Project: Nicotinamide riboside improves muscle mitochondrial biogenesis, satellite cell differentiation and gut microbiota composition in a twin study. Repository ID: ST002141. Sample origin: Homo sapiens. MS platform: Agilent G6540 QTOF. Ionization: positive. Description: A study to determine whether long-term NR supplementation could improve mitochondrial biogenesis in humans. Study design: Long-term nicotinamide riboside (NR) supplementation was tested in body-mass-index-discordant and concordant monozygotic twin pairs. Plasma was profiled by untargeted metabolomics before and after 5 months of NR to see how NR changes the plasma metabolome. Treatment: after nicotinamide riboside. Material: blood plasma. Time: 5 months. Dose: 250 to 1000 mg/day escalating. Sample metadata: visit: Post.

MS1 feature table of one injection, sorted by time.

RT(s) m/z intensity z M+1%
616 135.054 4.3e2 - -
617 336.324 8.6e2 - -
617 139.049 5.1e2 - -
617 152.100 4.6e2 - -
618 104.071 6.6e2 - -
618 243.287 4.4e2 - -
618 214.252 4.1e2 - -
618 235.003 5.9e2 - -
618 452.394 4.3e2 - -
619 225.128 5.3e2 - -
620 218.987 4.0e2 - -
620 413.264 4.0e2 - -
621 150.113 7.8e2 - -
621 199.131 6.0e2 - -
621 234.999 5.3e2 - -
621 408.367 4.5e2 - -
622 143.118 5.9e2 - -
623 145.985 5.3e2 - -
623 214.252 4.4e2 - -
624 146.081 5.3e2 - -
624 111.091 4.0e2 - -
624 229.198 5.9e2 - -
624 211.087 5.1e2 - -
624 236.151 3.8e2 - -
625 132.102 1.0e3 - -
625 312.363 6.4e2 - -
626 165.111 7.7e2 - -
626 152.118 1.4e3 - -
626 251.185 1.1e3 - -
627 195.185 6.5e2 - -
627 428.333 4.9e2 - -
628 309.223 7.0e2 - -
628 279.157 5.2e2 - -
628 235.002 4.8e2 - -
628 226.162 4.7e2 - -
628 114.091 4.7e2 - -
628 267.177 4.2e2 - -
629 179.128 8.0e2 - -
629 199.141 4.1e2 - -
629 295.212 1.2e3 - -
629 166.122 4.0e2 - -
630 196.150 5.4e2 - -
631 199.133 6.3e2 - -
631 124.039 5.5e2 - -
631 197.127 4.1e2 - -
632 298.223 5.4e2 - -
632 147.982 4.3e2 - -
632 225.132 8.0e2 - -
632 103.050 6.1e2 - -
633 422.325 6.0e2 - -
633 157.134 6.0e2 - -
633 193.931 4.3e2 - -
634 109.076 1.2e3 - -
634 226.180 5.1e2 - -
634 193.107 4.1e2 - -
634 256.176 8.3e2 - -
634 145.076 7.3e2 - -
634 195.185 5.3e2 - -
635 239.150 1.0e3 - -
635 309.228 9.4e2 - -
635 123.087 6.4e2 - -
635 89.060 5.8e2 - -
635 358.369 5.6e2 - -
635 279.161 5.2e2 - -
635 90.935 5.2e2 - -
636 193.143 1.3e3 - -
636 322.286 5.3e2 - -
636 182.139 4.8e2 - -
636 128.081 4.2e2 - -
637 394.165 1.1e3 - -
637 383.399 2.3e3 - -
637 281.196 8.3e2 - -
637 196.154 6.0e2 - -
637 185.129 5.1e2 - -
638 222.113 1.2e3 - -
638 111.056 6.3e2 - -
638 312.239 5.3e2 - -
638 252.184 4.5e2 - -
639 223.155 1.6e3 - -
639 336.324 7.4e2 - -
639 340.354 4.1e2 - -
639 369.384 4.1e2 - -
639 237.170 1.5e3 - -
639 295.211 1.2e3 - -
639 209.138 8.2e2 - -
639 165.111 8.1e2 - -
639 155.082 6.5e2 - -
639 267.179 4.9e2 - -
639 159.123 4.7e2 - -
639 103.050 4.4e2 - -
639 378.320 4.0e2 - -
640 238.168 5.3e2 - -
640 240.179 4.5e2 - -
640 146.079 4.4e2 - -
640 129.102 6.3e2 - -
640 227.177 4.9e2 - -
640 366.371 4.3e2 - -
640 125.070 4.0e2 - -
641 235.000 4.7e2 - -
641 114.091 4.2e2 - -
